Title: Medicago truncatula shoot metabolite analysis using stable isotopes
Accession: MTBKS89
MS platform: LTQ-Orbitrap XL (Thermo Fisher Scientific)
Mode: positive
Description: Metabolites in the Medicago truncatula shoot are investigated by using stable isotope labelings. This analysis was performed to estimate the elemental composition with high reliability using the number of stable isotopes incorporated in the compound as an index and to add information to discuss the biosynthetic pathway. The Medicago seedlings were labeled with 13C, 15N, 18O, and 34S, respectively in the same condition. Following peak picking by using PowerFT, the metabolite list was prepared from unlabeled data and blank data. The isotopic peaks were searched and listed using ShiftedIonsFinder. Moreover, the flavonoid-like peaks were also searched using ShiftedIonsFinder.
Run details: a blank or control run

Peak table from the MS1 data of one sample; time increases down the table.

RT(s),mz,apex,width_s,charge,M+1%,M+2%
3390,432.260,1.4e4,180,-,-,-
3390,597.289,1.2e4,133,-,-,-
3390,793.445,1.2e4,25,-,-,-
3390,318.192,1.1e4,13,-,-,-
3390,645.347,1.1e4,45,-,-,-
3390,1222.346,1.0e4,21,-,-,-
3390,855.713,1.0e4,78,-,-,-
3390,580.334,9.8e3,27,-,-,-
3390,536.307,9.8e3,47,-,-,-
3390,906.261,9.7e3,42,-,-,-
3390,429.174,9.3e3,44,-,-,-
3392,445.366,1.6e4,27,-,-,-
3392,657.311,1.2e4,131,-,-,-
3392,756.555,1.1e4,79,-,-,-
3392,711.520,9.7e3,25,-,-,-
3392,512.308,9.4e3,17,-,-,-
3394,355.071,1.9e4,60,-,-,-
3394,647.342,1.8e4,44,-,-,-
3394,705.368,1.4e4,269,-,-,-
3394,539.247,1.3e4,38,-,-,-
3394,434.239,1.3e4,76,-,-,-
3394,481.351,1.3e4,10,-,-,-
3394,434.276,1.3e4,240,-,-,-
3394,783.543,1.2e4,141,-,-,-
3394,623.487,1.2e4,51,-,-,-
3394,710.508,1.2e4,74,-,-,-
3394,379.173,1.2e4,25,-,-,-
3394,605.315,1.2e4,17,-,-,-
3394,733.363,9.5e3,19,-,-,-
3394,1446.404,9.5e3,15,-,-,-
3394,496.276,9.4e3,45,-,-,-
3396,637.469,3.5e4,19,-,-,-
3396,629.316,2.2e4,434,-,-,-
3396,690.568,2.0e4,91,-,-,-
3396,358.981,1.6e4,47,-,-,-
3396,525.377,1.3e4,10,-,-,-
3396,771.611,1.3e4,69,-,-,-
3396,735.539,1.2e4,93,-,-,-
3396,640.449,1.2e4,19,-,-,-
3396,713.495,1.1e4,10,-,-,-
